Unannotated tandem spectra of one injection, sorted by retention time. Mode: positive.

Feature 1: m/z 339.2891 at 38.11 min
81.1147 [24] 83.0500 [11] 85.0755 [8] 95.0752 [24] 109.1209 [20]
121.1206 [21] 123.0951 [11] 125.0725 [10] 135.1220 [23] 137.0651 [10]
139.1023 [8] 149.0901 [16] 163.1759 [13] 165.1346 [8] 198.9334 [11]
247.2639 [68] 265.2120 [100] 279.0627 [14] 303.2886 [8] 304.3097 [41]
321.1942 [72] 322.2548 [80]

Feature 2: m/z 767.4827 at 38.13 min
194.9192 [34] 573.5899 [30] 595.4560 [100] 596.5165 [4] 613.5417 [7]
749.4404 [7]

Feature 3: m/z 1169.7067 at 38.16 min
554.6239 [58] 602.8703 [25] 677.6396 [25] 716.5210 [25] 754.6283 [24]
764.6261 [39] 789.6349 [24] 827.5530 [44] 862.8264 [38] 865.4766 [74]
878.6479 [55] 880.1334 [28] 884.1007 [89] 889.5414 [48] 1022.0675 [57]
1057.6831 [22] 1079.3439 [67] 1085.2939 [31] 1087.8154 [30] 1097.6650 [47]
1142.5090 [63] 1151.8250 [100]

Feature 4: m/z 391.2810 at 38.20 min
113.1235 [36] 148.9668 [93] 167.0696 [18] 261.1815 [24] 279.0527 [100]
373.2061 [7]

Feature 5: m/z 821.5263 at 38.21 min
124.9982 [4] 184.0721 [100] 185.0756 [8] 269.2234 [4] 293.2248 [4]
311.2339 [10] 338.2735 [3] 339.2871 [52] 385.2715 [15] 483.2475 [3]
638.4785 [9] 649.5152 [3]

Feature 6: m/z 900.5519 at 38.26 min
287.0013 [7] 485.3924 [6] 569.2542 [6] 572.1813 [11] 573.6490 [12]
601.4884 [10] 618.5197 [6] 640.6349 [12] 664.5669 [8] 763.6271 [7]
797.5330 [7] 802.4198 [6] 813.3944 [100] 814.5010 [24] 826.3674 [10]
840.5034 [31] 842.3920 [11] 845.4196 [6] 864.4518 [14] 868.5056 [7]
882.4805 [40] 883.6991 [11]

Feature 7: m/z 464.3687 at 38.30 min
100.1114 [7] 124.9991 [100] 149.0233 [18] 172.9037 [6] 184.0721 [88]
257.3017 [5] 259.9084 [5] 264.2676 [20] 269.9232 [5] 427.6872 [5]

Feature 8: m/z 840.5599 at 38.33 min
184.0423 [7] 313.2300 [31] 385.2576 [100] 437.2422 [22] 438.2250 [22]
461.2270 [5] 487.2274 [4] 509.1775 [8] 510.1327 [9] 623.5669 [13]
669.4581 [4] 759.4690 [11] 766.4650 [12] 777.5294 [11] 781.6682 [5]
795.4894 [10] 822.6313 [9] 823.6145 [3]

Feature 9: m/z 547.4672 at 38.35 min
121.0831 [6] 123.0141 [11] 133.0096 [9] 134.9984 [10] 137.0470 [6]
147.0333 [12] 161.0204 [7] 175.1271 [8] 189.1633 [8] 217.0797 [42]
235.1501 [36] 237.1382 [9] 239.1151 [53] 291.1888 [40] 311.2178 [19]
313.1792 [85] 455.3617 [6] 473.4500 [14] 491.4921 [9] 529.3394 [15]
530.3605 [7] 547.4624 [100]

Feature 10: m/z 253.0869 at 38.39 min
138.0551 [26] 139.1039 [4] 154.1676 [3] 156.0835 [4] 178.1053 [19]
193.1817 [4] 194.1070 [4] 195.0279 [11] 196.1196 [63] 210.0506 [4]
211.0351 [19] 217.2242 [4] 221.0706 [3] 235.1224 [100] 236.1282 [39]

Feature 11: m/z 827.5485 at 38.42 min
184.0903 [20] 327.1594 [42] 328.1519 [30] 341.2423 [19] 342.2659 [8]
401.3022 [7] 402.2561 [4] 668.5714 [15] 685.6263 [4] 686.6182 [100]
740.5352 [4] 767.4568 [3] 791.6001 [14] 809.5458 [12]

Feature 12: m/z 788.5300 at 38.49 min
184.0722 [100] 198.9729 [69] 216.9820 [5] 339.2833 [3] 485.1998 [4]
573.4765 [4] 647.4954 [7]

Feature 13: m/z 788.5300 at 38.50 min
184.0440 [33] 198.9197 [63] 283.2105 [8] 291.3029 [8] 339.3206 [8]
477.0536 [7] 485.3220 [17] 509.1624 [8] 533.2061 [15] 535.3188 [19]
573.4816 [36] 574.3278 [7] 603.5751 [20] 635.5141 [19] 647.5065 [100]
664.6967 [6] 691.6693 [8] 715.3976 [34] 729.5084 [8] 745.5431 [11]
770.4867 [67] 771.6094 [39]

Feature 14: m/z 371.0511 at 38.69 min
128.9907 [7] 147.0284 [3] 195.0053 [25] 241.0499 [5] 259.1502 [15]
268.9759 [5] 286.8932 [3] 294.9218 [12] 310.9820 [11] 328.9727 [100]
352.9897 [30] 355.0385 [17]

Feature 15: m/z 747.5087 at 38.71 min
184.1028 [33] 311.3038 [5] 313.3007 [30] 336.1752 [6] 337.2371 [10]
364.2347 [100] 365.2429 [71] 383.1909 [70] 384.2392 [74] 435.4185 [5]
449.1779 [10] 459.3130 [5] 506.4036 [6] 562.4872 [6] 575.6141 [14]
606.5486 [78] 623.4114 [6] 669.4834 [5] 686.5651 [5] 704.3429 [8]
729.5453 [85] 730.6221 [11]

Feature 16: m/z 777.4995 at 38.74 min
95.0849 [4] 129.0539 [9] 155.0094 [8] 159.1162 [3] 171.1162 [3]
184.0721 [69] 185.0759 [12] 185.1311 [4] 199.1461 [4] 211.1467 [4]
213.1625 [5] 225.1619 [3] 227.1778 [7] 269.2245 [14] 283.2399 [6]
293.2249 [29] 311.2351 [43] 313.2718 [100] 367.2625 [7] 385.2713 [49]
449.2647 [3] 777.5070 [8]

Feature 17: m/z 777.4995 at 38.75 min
184.0742 [6] 269.2418 [6] 293.1346 [15] 311.1816 [26] 313.2479 [53]
367.3306 [8] 385.2291 [100] 385.9573 [7] 449.2503 [16] 465.2208 [5]
623.6292 [4] 636.4324 [4] 759.4769 [72] 760.4302 [4]

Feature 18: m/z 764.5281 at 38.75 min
93.0692 [4] 95.0853 [5] 121.1003 [4] 131.0847 [4] 133.1005 [3]
184.0720 [100] 339.2860 [11] 364.2574 [3] 380.1984 [8] 382.2197 [4]
383.2575 [6] 385.2711 [14] 401.2654 [9] 437.2002 [5] 547.4689 [7]
623.4980 [14]

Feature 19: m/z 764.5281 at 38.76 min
184.0200 [9] 364.2206 [11] 380.1125 [12] 382.2744 [5] 383.1900 [4]
401.2832 [8] 437.3057 [8] 524.3369 [6] 547.5383 [8] 623.4901 [48]
746.4595 [100] 747.5469 [4]

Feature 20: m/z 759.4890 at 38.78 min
184.0060 [9] 211.0340 [17] 253.1300 [8] 293.1797 [24] 311.2524 [8]
313.3100 [26] 349.2894 [19] 367.2314 [12] 375.2747 [9] 393.2671 [8]
429.2191 [16] 430.1307 [7] 449.2525 [100] 450.2814 [8] 491.3174 [9]
503.2446 [41] 504.1470 [8] 573.5052 [10] 574.4950 [84] 618.6271 [9]
623.5326 [30] 741.5822 [13]

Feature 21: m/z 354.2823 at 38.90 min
103.0463 [100] 175.0429 [63] 336.2415 [7] 337.2678 [34]

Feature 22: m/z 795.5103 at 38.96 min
129.0544 [11] 184.0721 [43] 214.2446 [5] 227.1777 [9] 269.2230 [13]
283.2410 [8] 293.2253 [25] 295.2360 [7] 311.2343 [49] 313.2719 [100]
367.2609 [10] 385.2709 [63] 403.2803 [9] 434.2327 [8] 448.9264 [5]
483.2517 [6] 500.0004 [5] 572.4890 [5] 623.4938 [13] 645.6513 [5]
706.9818 [5] 784.9260 [6]

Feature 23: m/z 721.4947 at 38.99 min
184.0720 [100] 185.0752 [11]

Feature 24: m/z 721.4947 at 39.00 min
184.1120 [34] 311.3260 [15] 383.3809 [5] 393.3488 [7] 462.3761 [5]
497.8682 [6] 505.2101 [6] 522.8582 [5] 533.3970 [9] 536.5605 [17]
549.4081 [8] 565.5532 [6] 580.7609 [6] 595.7010 [8] 633.5297 [8]
661.2919 [6] 662.5837 [16] 663.4850 [8] 685.5651 [21] 688.3607 [5]
703.5133 [100] 704.4847 [9]

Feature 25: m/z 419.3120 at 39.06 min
71.0606 [5] 85.0949 [14] 127.0723 [49] 141.1326 [5] 148.9632 [17]
261.1208 [11] 275.0803 [100] 289.1874 [8] 293.1443 [18] 401.1731 [3]

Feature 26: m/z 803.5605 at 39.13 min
95.0853 [4] 129.0534 [3] 155.0085 [6] 184.0719 [100] 185.0755 [13]
195.0015 [7] 265.2514 [3] 269.2253 [6] 293.2250 [10] 311.2347 [13]
339.2867 [69] 385.2710 [21]

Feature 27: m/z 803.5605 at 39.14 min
184.1148 [15] 230.9899 [5] 269.2559 [6] 293.1815 [12] 311.1888 [17]
339.2505 [100] 340.1216 [5] 385.2342 [54] 465.1933 [13] 475.3033 [5]
525.3019 [4] 573.6516 [16] 597.6044 [5] 609.5166 [6] 631.5568 [16]
649.5786 [11] 662.6680 [8] 711.7708 [4] 742.4933 [6] 743.5999 [9]
785.5432 [77] 786.4463 [9]

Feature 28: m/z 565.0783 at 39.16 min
96.8910 [3] 104.1063 [17] 116.9675 [13] 152.0865 [4] 184.0723 [12]
185.9478 [4] 195.0347 [100] 268.9481 [7] 302.2241 [4] 310.9953 [8]
329.0057 [13] 353.0427 [7] 362.9361 [4] 371.0502 [14] 379.3717 [4]
399.1885 [3] 480.9600 [4]

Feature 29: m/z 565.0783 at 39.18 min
370.9912 [100] 371.8391 [3] 505.2795 [4] 546.4671 [10] 547.3907 [14]

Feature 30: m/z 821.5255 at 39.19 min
104.1066 [4] 117.0653 [4] 121.1007 [5] 157.0963 [4] 165.0905 [4]
171.7937 [4] 184.0720 [64] 211.1426 [6] 269.2224 [7] 293.2251 [15]
311.2357 [18] 339.2869 [100] 367.2587 [7] 383.0836 [4] 385.2706 [32]
434.2331 [4] 465.7545 [4] 483.2473 [5] 485.6667 [4] 559.9652 [4]
641.0916 [4] 649.5124 [5]

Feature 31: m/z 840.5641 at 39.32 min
184.0720 [100] 313.2708 [10] 385.2710 [27] 437.2011 [16] 438.2045 [14]
509.2034 [3] 510.2062 [4] 766.4243 [4]

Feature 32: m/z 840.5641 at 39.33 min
184.0222 [4] 293.1921 [4] 313.2189 [9] 385.2433 [100] 437.2707 [7]
438.1899 [7] 623.5580 [16] 759.4589 [13] 766.3593 [3] 777.4692 [14]
795.5923 [10] 822.5302 [8]

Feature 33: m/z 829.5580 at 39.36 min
184.0280 [19] 215.0301 [5] 363.1134 [5] 471.1488 [14] 517.2432 [19]
545.2722 [24] 573.2706 [7] 591.2133 [22] 598.5791 [10] 599.4889 [8]
613.3918 [4] 644.5292 [10] 657.5260 [11] 672.6445 [7] 688.5820 [10]
705.5890 [5] 732.7173 [4] 742.4501 [10] 755.4347 [100] 756.4091 [4]
769.7727 [6] 811.5060 [36]

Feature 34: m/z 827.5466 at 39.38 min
183.9972 [100] 184.9527 [21] 231.0457 [17] 291.1998 [4] 327.2494 [20]
328.2545 [25] 354.8995 [5] 402.3596 [5] 417.3932 [5] 440.8587 [5]
496.5704 [6] 587.5667 [5] 597.5973 [40] 598.3030 [4] 642.8887 [11]
663.4802 [8] 686.4755 [54] 740.5579 [5] 767.4633 [18] 768.7655 [7]
791.9628 [7] 809.5459 [51]

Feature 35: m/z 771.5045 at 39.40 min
120.9654 [5] 125.0002 [4] 184.0720 [100] 185.0752 [7] 185.1294 [3]
195.0008 [4] 285.2205 [7] 286.2221 [8] 313.2720 [17] 314.2755 [16]
315.2784 [9] 341.2438 [5] 342.2500 [12] 343.2516 [7] 433.2254 [4]
434.2340 [4] 578.1523 [4] 587.4528 [4] 588.4646 [26] 599.4995 [27]

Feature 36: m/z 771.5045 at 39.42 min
184.0411 [5] 313.2902 [7] 342.3252 [4] 343.3055 [3] 361.2734 [9]
433.2506 [3] 434.3277 [4] 435.2413 [4] 586.5043 [3] 597.4691 [10]
598.5259 [12] 599.5072 [100] 600.4890 [4] 712.4663 [13] 753.5647 [12]

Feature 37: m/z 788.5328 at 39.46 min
155.0485 [11] 184.0718 [91] 198.9730 [100] 237.1933 [11] 310.9754 [10]
361.3515 [14] 382.6951 [13] 398.9825 [9] 426.7688 [10] 477.0696 [12]
500.6096 [12] 594.5595 [11] 598.4716 [11] 599.9114 [12] 697.7805 [12]
719.9935 [12] 740.2310 [10]

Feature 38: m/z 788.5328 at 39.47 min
184.0773 [12] 198.9606 [66] 323.2999 [14] 339.2812 [14] 401.2534 [10]
456.1318 [7] 476.5036 [7] 511.3228 [23] 533.2949 [19] 573.5193 [14]
599.6223 [35] 603.6617 [12] 613.5813 [10] 647.5173 [100] 649.1266 [11]
712.3683 [10] 714.6060 [9] 715.5563 [17] 730.5619 [8] 745.4327 [11]
770.4913 [90] 771.5824 [34]

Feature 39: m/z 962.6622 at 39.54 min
415.1790 [3] 433.1638 [3] 471.3367 [9] 527.3140 [49] 563.3275 [4]
581.2886 [27] 583.3423 [8] 619.3978 [17] 637.2189 [60] 639.4246 [11]
675.4119 [63] 693.2448 [100] 731.4098 [87] 732.4487 [3] 749.3280 [72]
787.4387 [22] 804.7413 [4] 805.5657 [4] 843.5510 [18] 899.6204 [6]
944.6444 [3]

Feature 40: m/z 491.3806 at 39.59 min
217.1456 [7] 221.0819 [8] 253.2717 [13] 269.1801 [9] 290.3010 [7]
297.2738 [10] 333.2404 [9] 343.1265 [8] 351.2648 [9] 389.3197 [12]
391.1591 [10] 402.9578 [9] 415.3431 [12] 417.0802 [7] 428.3423 [50]
431.3469 [17] 433.4507 [20] 446.3211 [31] 450.2284 [10] 473.3087 [100]
474.4364 [34] 483.1810 [28]

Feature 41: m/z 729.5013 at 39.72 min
184.0932 [6] 313.2842 [9] 337.2566 [100] 393.3010 [8] 535.5272 [4]
557.5098 [11] 575.5698 [5] 711.4999 [53] 712.4521 [5]

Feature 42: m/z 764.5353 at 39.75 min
184.0682 [36] 335.2812 [5] 364.2745 [16] 380.2330 [5] 401.2570 [14]
406.2894 [5] 426.3244 [4] 435.2599 [5] 437.2381 [9] 481.4025 [4]
482.4686 [7] 526.1073 [3] 547.5013 [48] 605.6185 [3] 622.8879 [6]
623.6113 [70] 666.6469 [5] 706.3611 [8] 728.7554 [4] 730.4336 [9]
746.4916 [100] 747.3301 [8]

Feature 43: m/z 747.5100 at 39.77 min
183.9841 [42] 267.2341 [7] 313.2055 [54] 313.9285 [5] 337.2499 [85]
364.2632 [44] 365.3121 [46] 383.2512 [17] 384.2988 [18] 393.2742 [4]
443.3972 [5] 463.3789 [9] 532.4619 [8] 561.4623 [5] 562.5981 [16]
575.5175 [27] 606.4473 [46] 689.4542 [7] 704.6833 [6] 711.5396 [30]
729.5034 [100] 730.4861 [8]

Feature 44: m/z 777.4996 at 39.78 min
124.9992 [4] 155.0093 [4] 184.0721 [100] 185.0758 [13] 269.2244 [4]
293.2243 [12] 311.2348 [18] 313.2717 [66] 385.2711 [13] 777.5036 [5]

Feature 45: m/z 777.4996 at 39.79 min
184.0159 [17] 269.2039 [3] 293.1486 [12] 311.1203 [16] 313.1901 [55]
385.2162 [45] 449.2187 [12] 465.2192 [4] 503.2545 [5] 623.4728 [5]
717.5004 [6] 759.4702 [100]

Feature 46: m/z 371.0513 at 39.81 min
129.0129 [7] 195.0317 [29] 203.1234 [4] 241.1779 [7] 259.1525 [18]
268.8335 [6] 294.9937 [16] 311.1768 [10] 329.0074 [100] 353.0525 [32]
355.0770 [12]

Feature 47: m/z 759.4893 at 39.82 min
197.0219 [5] 199.1022 [5] 208.9973 [6] 211.0114 [14] 225.1470 [6]
237.1399 [6] 239.2002 [7] 251.1398 [6] 293.1837 [19] 311.2515 [7]
313.2930 [27] 331.1623 [5] 349.2690 [14] 367.2316 [9] 375.2738 [15]
393.2565 [9] 449.2345 [100] 491.2347 [9] 503.2522 [37] 574.5394 [39]
623.5074 [32] 741.4602 [10]

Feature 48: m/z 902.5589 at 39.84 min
337.1907 [10] 572.1250 [9] 597.5358 [17] 624.6331 [12] 625.5743 [9]
642.5422 [17] 644.7001 [12] 711.9899 [11] 717.7283 [15] 723.6406 [9]
740.4861 [13] 779.5835 [8] 815.4674 [100] 816.5221 [35] 818.2708 [18]
839.1277 [12] 842.4751 [38] 843.5829 [33] 858.6366 [13] 871.7079 [9]
884.6438 [80] 885.5338 [10]

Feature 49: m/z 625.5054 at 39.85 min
143.0428 [13] 171.0544 [17] 182.9828 [14] 185.1064 [17] 199.1200 [16]
200.1770 [14] 201.1110 [13] 212.0592 [15] 225.2022 [14] 239.1202 [19]
240.1966 [29] 313.2807 [74] 314.2369 [100] 315.2381 [61] 339.1487 [51]
340.3038 [43] 341.3304 [41] 345.1963 [27] 367.3068 [18] 368.2091 [17]
369.1952 [14] 607.3790 [26]

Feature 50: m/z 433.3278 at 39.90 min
85.0906 [39] 127.1251 [77] 141.0900 [70] 149.0466 [9] 167.0222 [5]
239.1461 [5] 275.1063 [100] 289.0373 [71] 293.1463 [53] 307.1330 [43]
320.9323 [15] 322.9750 [8] 415.2964 [5]

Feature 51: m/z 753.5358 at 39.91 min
184.0466 [11] 231.0787 [13] 269.2393 [16] 287.2787 [10] 313.2474 [33]
337.3235 [16] 361.3185 [75] 416.2679 [3] 449.3663 [12] 497.2691 [4]
523.5074 [14] 535.5366 [5] 536.4839 [24] 581.5248 [5] 612.5793 [5]
666.7032 [7] 694.3093 [5] 697.5979 [6] 735.5620 [100] 736.5732 [3]

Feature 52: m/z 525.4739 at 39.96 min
109.1012 [5] 110.1008 [3] 123.1005 [5] 124.1162 [2] 137.0841 [5]
138.0479 [4] 151.1376 [2] 184.0772 [13] 185.1760 [3] 211.0829 [18]
212.1801 [21] 213.2151 [9] 239.2297 [14] 240.2298 [23] 241.1735 [13]
465.1939 [2] 507.3544 [66] 508.3156 [6] 525.4737 [100]

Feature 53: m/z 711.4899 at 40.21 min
154.9522 [23] 189.1453 [7] 203.0920 [6] 210.9995 [19] 245.1506 [20]
263.1342 [26] 283.2016 [11] 301.1777 [36] 313.1973 [6] 319.2202 [27]
375.2879 [41] 393.2324 [35] 399.1966 [9] 449.2762 [54] 455.2921 [24]
473.3083 [10] 501.4551 [9] 503.2402 [9] 539.5309 [14] 557.5093 [9]
575.4797 [100] 693.5161 [6]

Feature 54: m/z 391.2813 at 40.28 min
113.0638 [29] 148.9215 [100] 166.9414 [15] 261.0657 [21] 279.0618 [98]
373.3849 [12] 374.2211 [14]

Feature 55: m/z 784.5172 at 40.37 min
184.0074 [59] 455.1570 [8] 568.4519 [6] 599.5046 [100] 643.5305 [43]
766.5463 [10]

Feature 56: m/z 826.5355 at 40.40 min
183.9566 [100] 184.8688 [9] 327.1812 [12] 341.2093 [12] 401.4344 [5]
442.3543 [4] 523.6670 [3] 629.4554 [3] 641.6473 [4] 667.5808 [14]
685.5518 [73] 686.6168 [6] 739.4210 [6] 808.6057 [43]

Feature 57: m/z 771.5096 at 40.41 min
184.0722 [100] 185.0761 [11] 313.2709 [4] 361.2698 [4] 433.2290 [14]
434.2330 [20] 435.2361 [15] 524.4714 [6] 599.5067 [5]

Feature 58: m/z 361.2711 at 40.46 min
91.0538 [47] 93.0694 [50] 95.0851 [54] 105.0693 [47] 107.0849 [39]
109.1007 [26] 117.0691 [20] 119.0849 [72] 121.1005 [45] 129.0539 [56]
131.0847 [32] 133.1003 [45] 135.1160 [19] 145.1003 [20] 147.1160 [22]
157.1000 [19] 161.1315 [18] 171.1156 [18] 203.1780 [34] 269.2245 [43]
287.2349 [27] 361.2692 [100]

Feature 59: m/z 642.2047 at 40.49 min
222.9916 [16] 350.3929 [4] 354.9806 [45] 371.0206 [57] 429.1525 [3]
445.1392 [34] 577.1932 [5] 591.5859 [4] 593.0423 [100] 597.3922 [22]
607.1855 [29] 623.4610 [4] 624.5442 [7] 625.4912 [3]

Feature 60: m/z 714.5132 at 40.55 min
183.9989 [100] 185.1316 [8] 351.3209 [8] 451.2775 [8] 454.2785 [16]
492.1469 [6] 542.5280 [16] 552.5161 [6] 560.4037 [7] 573.4370 [8]
577.4907 [8] 578.6021 [10] 620.3508 [7] 633.5082 [5] 642.4255 [8]
654.3776 [11] 655.5719 [13] 656.5879 [16] 658.5581 [14] 673.7598 [5]
678.9917 [8] 696.5120 [59]

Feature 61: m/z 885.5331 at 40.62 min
313.3054 [8] 314.2803 [5] 367.3163 [5] 368.1883 [7] 369.1987 [4]
623.4857 [16] 624.4819 [26] 625.4885 [100] 643.4867 [5] 700.5409 [32]
867.5519 [5]

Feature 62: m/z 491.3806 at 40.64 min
125.0540 [9] 195.0159 [12] 267.1747 [7] 289.1071 [9] 311.2889 [10]
313.2819 [8] 330.2018 [7] 360.2996 [8] 401.8899 [10] 403.3970 [16]
406.3117 [9] 409.1930 [7] 415.2325 [11] 428.2474 [36] 435.3463 [14]
445.3918 [24] 446.3754 [84] 457.4787 [9] 460.8959 [12] 473.1915 [100]
474.2352 [19] 483.1592 [11]

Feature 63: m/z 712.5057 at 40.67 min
155.0275 [24] 184.0677 [17] 211.1042 [30] 213.1378 [18] 245.2910 [24]
263.3088 [17] 264.2047 [26] 265.1569 [14] 295.3268 [14] 301.1301 [16]
302.2917 [19] 303.2428 [16] 321.2871 [20] 375.3893 [20] 376.4363 [19]
450.3791 [34] 451.3101 [35] 457.3087 [38] 577.5961 [100] 654.4910 [21]
655.6384 [19] 695.4971 [43]

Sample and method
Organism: Mus musculus
Sample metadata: material: lung; strain: C57BL/6J; method: LC-MS/MS lipidomics, HSS T3 column, Velos Orbitrap, positive mode
Project: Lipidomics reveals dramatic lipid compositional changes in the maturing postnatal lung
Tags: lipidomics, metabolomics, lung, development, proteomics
